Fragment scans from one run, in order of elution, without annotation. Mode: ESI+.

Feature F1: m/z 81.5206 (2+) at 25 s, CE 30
42.0339 115
49.4994 244
56.9649 335
58.5047 553
61.0073 282
67.5099 403
70.0126 999
79.0179 816
79.0541 160
88.0232 114

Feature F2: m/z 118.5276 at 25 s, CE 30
58.0650 60
59.0729 155
72.0808 999
76.9330 139

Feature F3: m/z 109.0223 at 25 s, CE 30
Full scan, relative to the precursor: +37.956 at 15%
42.0338 133
68.9935 52
77.0011 211
77.9988 999
82.9966 26
86.0064 189
87.0040 969
98.0142 20

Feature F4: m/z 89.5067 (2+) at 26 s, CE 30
42.0338 182
68.9934 134
77.9987 999
78.5003 39
82.9965 161
87.0040 644
89.5066 35
98.5121 34
113.9636 599
131.9740 81

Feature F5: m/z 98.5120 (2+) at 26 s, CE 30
68.9934 117
71.0493 118
77.9987 999
78.9991 114
87.0040 582
88.0044 107
89.5067 226
98.5121 130
113.9636 563
131.9746 116

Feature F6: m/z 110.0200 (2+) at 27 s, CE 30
68.9935 99
77.9988 999
78.5004 49
87.0040 671
87.5054 44
88.0042 50
89.5067 407
98.5120 230
113.9636 398
131.9742 82

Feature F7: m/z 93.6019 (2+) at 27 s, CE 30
57.0573 86
58.0651 165
71.0291 93
71.0730 999
71.5748 80
72.0808 101
85.0886 860
85.5904 95
112.1121 159
129.1391 46

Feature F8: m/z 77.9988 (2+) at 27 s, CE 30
56.1163 218
56.4773 208
59.1785 206
72.9374 253
76.1491 217
77.9986 999
87.0039 794
98.0150 208
113.9640 534
135.8162 226

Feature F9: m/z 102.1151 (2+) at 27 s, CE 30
58.0652 353
70.0126 303
71.0730 519
72.0808 223
79.0179 243
85.0284 177
85.0886 999
93.6018 128
112.1121 148
129.1387 112

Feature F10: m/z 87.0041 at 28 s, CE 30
42.0338 696
43.0179 843
44.0496 502
45.0335 440
46.0652 358
59.0493 363
69.0699 999
85.0066 431
87.0043 454

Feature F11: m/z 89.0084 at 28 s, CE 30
42.0338 219
68.9935 116
77.0012 39
77.9988 999
82.9966 210
86.0064 41
87.0041 674

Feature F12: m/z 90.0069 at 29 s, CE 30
42.0338 224
44.0495 30
68.9935 114
77.9988 999
78.9990 60
82.9966 143
87.0041 649
88.0042 64

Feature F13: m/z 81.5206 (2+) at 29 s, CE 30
42.0338 160
49.4993 260
56.9648 381
58.5046 577
61.0073 326
67.5099 385
70.0126 999
71.0291 85
79.0179 855
88.0231 98

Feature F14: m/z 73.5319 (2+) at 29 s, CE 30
50.5158 37
53.0185 34
62.0238 621
62.5243 72
71.0291 999
71.5297 122
73.5318 44
80.0344 34
82.0138 57
82.5370 58

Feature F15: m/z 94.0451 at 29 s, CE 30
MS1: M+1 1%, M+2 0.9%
42.0338 27
53.0185 70
62.0237 921
71.0290 999
71.0728 28
74.0325 60
82.0137 76
83.0378 54
85.0885 20
94.0450 26

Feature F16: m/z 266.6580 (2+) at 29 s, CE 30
84.0446 48
84.0808 999
110.0713 97
129.1022 199
130.0861 62
147.1127 82
240.1344 64
258.1451 63
386.2037 53
387.1872 80

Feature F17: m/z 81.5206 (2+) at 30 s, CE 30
42.0338 487
62.5243 536
63.0226 625
71.0291 259
71.5299 865
72.0278 999
83.0378 229
83.5357 225
84.0444 395
84.0808 334

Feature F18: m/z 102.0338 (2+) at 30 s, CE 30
49.4993 77
56.9648 93
58.5046 67
61.0073 572
70.0125 999
70.5144 42
79.0178 404
81.5205 70
85.0886 35
90.5258 36

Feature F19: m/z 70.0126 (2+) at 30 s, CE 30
40.4941 54
42.0338 348
49.4993 637
56.9648 834
58.5046 999
61.0073 338
67.5099 580
70.0126 960
79.0179 635
88.0233 72

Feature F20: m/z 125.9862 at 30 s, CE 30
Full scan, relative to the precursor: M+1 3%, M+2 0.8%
84.9597 999
102.9702 22

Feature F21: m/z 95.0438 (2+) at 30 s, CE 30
62.0238 314
62.5244 816
63.0226 999
71.0291 310
71.5298 853
72.0278 920
74.0326 476
74.5305 490
83.0378 539
83.5357 549

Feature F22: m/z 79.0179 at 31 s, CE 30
40.4940 39
42.0338 143
49.4993 262
56.9648 358
58.5046 419
61.0073 371
67.5099 240
70.0126 999
70.5144 38
79.0179 715

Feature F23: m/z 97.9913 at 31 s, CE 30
56.9648 999
97.9915 26

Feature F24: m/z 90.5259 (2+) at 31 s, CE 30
42.0339 48
49.4993 87
56.9648 146
58.5046 111
61.0073 685
67.5099 44
70.0126 999
70.5142 47
79.0179 376
81.5205 38

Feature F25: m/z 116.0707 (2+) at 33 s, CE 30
60.0557 23
70.0652 955
84.0808 44
116.0706 999
175.1189 84

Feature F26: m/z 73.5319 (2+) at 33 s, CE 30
51.0573 433
53.0187 71
62.0238 999
62.5245 85
67.0218 151
71.0291 943
71.5297 116
80.0344 54
82.0137 145
82.5370 57

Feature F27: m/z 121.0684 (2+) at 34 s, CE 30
96.0682 182
109.0761 965
121.0683 140
124.0870 166
126.1027 165
153.0658 169
168.1134 192
170.0925 999
194.0927 93
212.1030 711

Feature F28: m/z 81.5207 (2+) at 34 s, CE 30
40.4941 78
42.0339 203
49.4993 326
56.9649 477
58.5047 228
61.0074 526
63.5025 35
67.5099 63
70.0126 999
79.0179 425

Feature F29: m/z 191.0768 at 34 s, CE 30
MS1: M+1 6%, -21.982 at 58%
122.9245 11
191.0766 999

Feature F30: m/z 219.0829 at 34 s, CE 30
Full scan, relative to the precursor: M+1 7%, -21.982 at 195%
62.9818 72
84.0808 26
85.0837 11
86.9930 51
159.0504 490
177.0610 297
201.0726 12
202.0560 38
219.0827 999

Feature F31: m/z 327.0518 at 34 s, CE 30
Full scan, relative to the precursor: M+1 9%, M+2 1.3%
122.9245 72
191.0767 999

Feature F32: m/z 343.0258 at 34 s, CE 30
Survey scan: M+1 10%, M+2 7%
122.9245 90
191.0767 142
207.0505 999

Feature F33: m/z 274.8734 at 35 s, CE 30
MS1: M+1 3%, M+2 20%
84.0809 23
122.9245 999
129.1022 34
191.0763 39
207.0508 250

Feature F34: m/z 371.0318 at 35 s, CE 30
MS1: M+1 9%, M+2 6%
175.0248 21
179.0904 105
197.1009 266
218.8601 31
219.0828 123
235.0567 999

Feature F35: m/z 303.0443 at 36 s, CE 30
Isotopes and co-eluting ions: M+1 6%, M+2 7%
70.0652 72
175.1188 84
218.8598 50
219.0827 189
232.1404 60
234.8342 68
235.0567 999
243.1703 413
244.1739 98
286.1509 90

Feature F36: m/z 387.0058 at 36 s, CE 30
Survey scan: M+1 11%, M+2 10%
164.9297 139
191.0766 121
196.0483 52
212.8515 79
213.0750 178
218.8597 72
219.0827 257
234.8336 194
235.0566 999
251.0305 482

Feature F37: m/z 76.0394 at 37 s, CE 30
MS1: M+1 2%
58.0651 7
76.0393 999

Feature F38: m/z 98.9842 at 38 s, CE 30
80.9736 13
98.9841 999

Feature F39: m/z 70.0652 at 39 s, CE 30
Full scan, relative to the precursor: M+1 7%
70.0651 999

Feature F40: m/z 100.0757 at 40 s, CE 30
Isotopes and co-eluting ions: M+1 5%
72.0446 5
100.0756 999

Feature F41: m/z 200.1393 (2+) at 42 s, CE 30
70.0652 235
101.0710 245
129.0659 220
136.5895 175
155.0818 121
175.1190 471
183.1129 999
200.1394 601
272.1718 252
329.1935 412

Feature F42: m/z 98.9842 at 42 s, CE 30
80.9735 12
82.0652 7
98.9842 999

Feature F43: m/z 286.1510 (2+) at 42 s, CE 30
70.0652 317
116.0705 86
127.0866 166
154.0611 49
155.0815 43
227.1026 129
252.0970 43
269.1242 97
286.1509 999
416.2250 159

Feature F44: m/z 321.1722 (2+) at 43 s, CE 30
70.0652 999
72.0809 179
117.0659 176
127.0866 146
141.1024 151
249.1452 403
329.1931 346
400.2305 762
401.2344 118
497.2838 190

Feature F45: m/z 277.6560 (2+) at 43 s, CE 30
70.0652 999
127.0867 455
148.0603 70
155.0815 169
175.1191 94
249.1445 90
255.1449 100
329.1933 192
400.2307 477
401.2334 90

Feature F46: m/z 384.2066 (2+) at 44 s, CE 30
86.0600 948
101.0709 740
129.0659 330
171.0764 296
320.1769 999
320.6783 307
469.2768 475
481.2527 352
526.2984 665
639.3469 454

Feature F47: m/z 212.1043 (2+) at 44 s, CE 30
70.0652 210
72.0808 999
116.0705 76
155.0815 274
175.1189 190
197.1052 112
214.1297 432
215.0161 116
272.1714 80
329.1935 290

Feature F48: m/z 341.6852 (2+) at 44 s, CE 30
85.0285 370
127.0865 251
144.0655 327
162.0761 999
180.0866 364
244.1292 275
277.6557 320
306.1189 278
329.1934 569
457.2517 426

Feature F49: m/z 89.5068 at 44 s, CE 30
42.0338 20
44.0495 999
77.9988 122
87.0041 91

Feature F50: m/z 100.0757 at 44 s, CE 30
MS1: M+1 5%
72.0445 10
100.0757 999

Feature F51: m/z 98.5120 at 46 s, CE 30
80.9736 999

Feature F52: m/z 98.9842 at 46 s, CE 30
80.9736 10
98.9841 999

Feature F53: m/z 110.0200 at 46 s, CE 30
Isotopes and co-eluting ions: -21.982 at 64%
42.0338 110
68.9934 48
77.9987 999
78.9989 25
82.9965 28
87.0040 982
88.0042 81
98.0143 21

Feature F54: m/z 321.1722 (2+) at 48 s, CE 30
70.0651 999
72.0807 178
117.0658 182
127.0863 173
141.1022 150
145.0606 128
249.1450 447
329.1931 357
400.2302 681
497.2829 199

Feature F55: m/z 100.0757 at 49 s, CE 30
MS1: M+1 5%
72.0446 7
100.0756 999

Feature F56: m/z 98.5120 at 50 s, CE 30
80.9735 999

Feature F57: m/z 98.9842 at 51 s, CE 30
80.9736 10
98.9841 999

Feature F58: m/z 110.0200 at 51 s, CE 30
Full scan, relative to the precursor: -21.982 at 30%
42.0338 135
68.9934 83
77.9987 999
78.9989 39
82.9965 59
87.0040 866
88.0042 71
90.0083 23

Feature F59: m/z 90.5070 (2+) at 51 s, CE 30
44.0495 999
45.0529 27
77.9988 22
78.5003 48
78.9990 59
87.0040 25
87.5052 41
88.0041 75

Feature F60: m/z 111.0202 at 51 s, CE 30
42.0338 119
77.9988 135
78.9989 387
79.9967 30
87.0040 140
88.0042 999
89.0019 101
90.0083 42
97.0094 116
99.0138 31

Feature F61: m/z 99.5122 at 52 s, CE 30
71.0490 465
80.9736 999

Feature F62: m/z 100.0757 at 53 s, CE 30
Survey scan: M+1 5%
88.0042 6
100.0757 999

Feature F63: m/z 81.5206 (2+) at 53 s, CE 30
42.0338 191
49.4993 241
53.0386 130
56.9648 420
58.5046 604
61.0073 241
67.5099 480
70.0126 900
79.0178 999
88.0234 108

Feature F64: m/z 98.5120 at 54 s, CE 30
71.0491 404
77.9987 999
80.9734 568
87.0039 839

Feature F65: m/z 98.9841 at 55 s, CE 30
71.0490 10
77.9987 13
78.9991 8
80.9736 10
87.0039 9
88.0042 13
98.9841 999

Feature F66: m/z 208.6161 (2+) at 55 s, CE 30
60.0444 999
70.0651 250
84.0808 144
117.0658 319
136.5895 239
145.0610 116
175.1189 461
255.1450 75
272.1714 354
329.1935 236

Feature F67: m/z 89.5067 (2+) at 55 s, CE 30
42.0338 155
44.0495 657
68.9934 95
77.9987 999
78.5004 49
82.9965 106
87.0040 821
89.5068 52
113.9636 538
131.9743 66

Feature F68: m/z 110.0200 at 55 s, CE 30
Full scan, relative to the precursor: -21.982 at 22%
42.0338 117
68.9933 48
77.9987 942
78.9988 29
82.9966 24
87.0040 999
88.0042 92
90.0083 23
96.0092 28

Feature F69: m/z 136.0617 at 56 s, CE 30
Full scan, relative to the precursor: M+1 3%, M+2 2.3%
91.0542 6
136.0616 999

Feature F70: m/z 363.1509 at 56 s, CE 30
97.0283 36
152.0565 999
159.0763 29
177.0866 24

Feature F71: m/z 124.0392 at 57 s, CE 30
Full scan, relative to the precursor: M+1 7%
80.0495 6
124.0391 999

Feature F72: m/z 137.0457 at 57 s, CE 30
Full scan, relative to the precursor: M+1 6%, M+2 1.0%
137.0177 7
137.0456 999
137.0676 7
137.0732 7
137.1057 7

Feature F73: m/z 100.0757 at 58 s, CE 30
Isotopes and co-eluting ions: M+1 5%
100.0395 13
100.0756 999

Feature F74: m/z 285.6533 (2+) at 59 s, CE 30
70.0652 999
127.0866 625
130.0499 63
155.0815 181
175.1192 93
255.1451 124
257.1430 74
329.1937 142
416.2253 664
417.2276 122

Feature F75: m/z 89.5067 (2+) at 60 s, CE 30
42.0339 83
44.0495 999
68.9936 33
77.9987 637
82.9966 53
87.0040 492
87.5055 35
89.5070 38
113.9636 269
131.9741 59

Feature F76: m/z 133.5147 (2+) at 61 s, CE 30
74.0237 735
84.0444 809
87.0556 251
88.0393 715
88.0757 324
113.0014 339
113.9636 779
116.0343 263
122.0067 999
139.9794 233

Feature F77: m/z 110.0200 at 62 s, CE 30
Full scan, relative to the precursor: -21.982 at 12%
42.0338 120
68.9933 53
77.9987 999
78.9989 33
82.9965 28
87.0040 944
88.0042 80

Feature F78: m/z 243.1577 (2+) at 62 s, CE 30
70.0652 203
84.0808 101
86.0964 999
129.1023 105
131.1179 103
132.0655 119
147.1128 135
208.1097 74
354.2136 115
355.1973 173

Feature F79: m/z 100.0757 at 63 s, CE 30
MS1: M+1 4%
100.0396 10
100.0757 999

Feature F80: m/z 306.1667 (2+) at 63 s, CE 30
70.0651 999
72.0808 162
101.0708 222
127.0865 776
136.0757 145
155.0814 287
175.1188 176
329.1929 462
440.2245 322
457.2519 488

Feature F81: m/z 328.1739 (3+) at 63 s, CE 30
115.0866 238
127.0864 410
129.1024 408
175.1191 542
255.1445 337
414.2356 249
429.2090 999
440.2251 984
457.2519 411
543.2896 364

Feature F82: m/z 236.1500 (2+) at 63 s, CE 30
70.0652 922
72.0808 276
84.0444 370
84.0808 353
115.0866 120
129.1022 999
130.0499 361
181.1333 112
227.1027 179
228.1707 121

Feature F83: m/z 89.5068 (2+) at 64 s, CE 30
42.0339 150
44.0495 537
68.9935 87
72.0442 52
77.9988 999
82.9967 128
87.0040 779
89.5068 70
113.9637 515
131.9743 70

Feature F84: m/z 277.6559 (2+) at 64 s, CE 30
70.0652 999
127.0866 667
155.0815 237
175.1191 100
249.1452 114
255.1449 137
329.1933 248
383.2043 82
400.2303 714
401.2328 124

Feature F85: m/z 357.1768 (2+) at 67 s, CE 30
86.0600 77
127.0867 31
143.0815 73
155.0813 95
171.0764 168
187.1076 999
244.1292 246
268.1282 34
286.1404 24
357.1760 228

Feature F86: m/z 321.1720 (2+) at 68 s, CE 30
70.0651 999
117.0658 175
127.0865 172
141.1022 156
145.0608 136
249.1452 450
329.1931 380
400.2303 815
401.2327 140
497.2829 204

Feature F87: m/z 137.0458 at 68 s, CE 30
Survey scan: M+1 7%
121.0647 31
137.0457 999

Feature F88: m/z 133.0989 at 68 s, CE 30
70.0732 30
86.0964 377
87.0997 999

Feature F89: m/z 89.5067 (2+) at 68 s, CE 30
42.0338 110
44.0495 500
68.9934 53
77.9988 999
82.9966 63
87.0040 917
89.5066 86
98.5117 55
113.9637 388
131.9742 76

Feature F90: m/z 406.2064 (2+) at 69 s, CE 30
86.0600 134
137.0458 999
187.1077 658
197.1033 112
357.1763 98
427.2412 265
455.2360 227
597.3100 298
625.3053 476
626.3082 126

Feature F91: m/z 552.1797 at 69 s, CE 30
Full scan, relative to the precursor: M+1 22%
70.0652 52
127.0863 25
129.1024 28
137.0461 33
152.0566 999
284.1242 28

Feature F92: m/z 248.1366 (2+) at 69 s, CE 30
61.0285 291
84.0808 204
85.0284 349
86.0965 753
91.0389 402
100.0756 337
129.1023 281
184.1170 270
202.1188 266
230.1404 999

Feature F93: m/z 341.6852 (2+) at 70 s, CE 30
101.0709 374
115.0867 307
127.0866 418
129.0658 259
269.1419 253
277.6558 751
329.1933 999
440.2257 397
457.2517 973
554.3051 350

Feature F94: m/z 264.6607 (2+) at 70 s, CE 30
70.0651 211
72.0808 439
84.0807 84
129.1022 999
157.0970 115
200.1279 99
244.1655 247
246.1333 109
301.1868 214
372.2244 298

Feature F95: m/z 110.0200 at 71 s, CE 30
42.0338 125
68.9935 61
77.9988 999
78.9989 28
82.9966 31
87.0040 865
88.0042 54
90.0085 23

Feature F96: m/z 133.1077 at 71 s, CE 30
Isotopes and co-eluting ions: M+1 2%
86.0964 388
87.0997 999
133.1055 104

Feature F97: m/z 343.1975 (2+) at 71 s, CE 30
86.0963 95
127.0861 135
129.1022 360
147.0763 120
169.1337 245
195.0771 177
197.1272 180
244.1291 999
326.1236 94
459.2517 101

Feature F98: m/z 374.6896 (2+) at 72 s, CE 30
84.0808 213
86.0964 999
129.1023 368
147.1128 199
215.1390 104
231.0973 121
258.1445 130
276.1555 106
387.1873 110
635.2885 183

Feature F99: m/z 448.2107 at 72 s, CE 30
86.0964 139
188.0368 142
226.1127 193
227.1157 233
255.1155 39
271.1104 246
289.1210 160
299.1040 191
317.1159 999
318.1191 83

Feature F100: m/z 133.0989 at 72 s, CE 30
86.0964 371
87.0997 999

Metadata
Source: Lacticaseibacillus casei
MS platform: Thermo Orbitrap Exploris 120
Dose: 1.5 mM
Treatment: hydrogen peroxide oxidative stress
Method: positive ion mode, reversed phase
Genotype: wild type
Medium: MRS
Time: 2 hours
Material: bacterial cells
Data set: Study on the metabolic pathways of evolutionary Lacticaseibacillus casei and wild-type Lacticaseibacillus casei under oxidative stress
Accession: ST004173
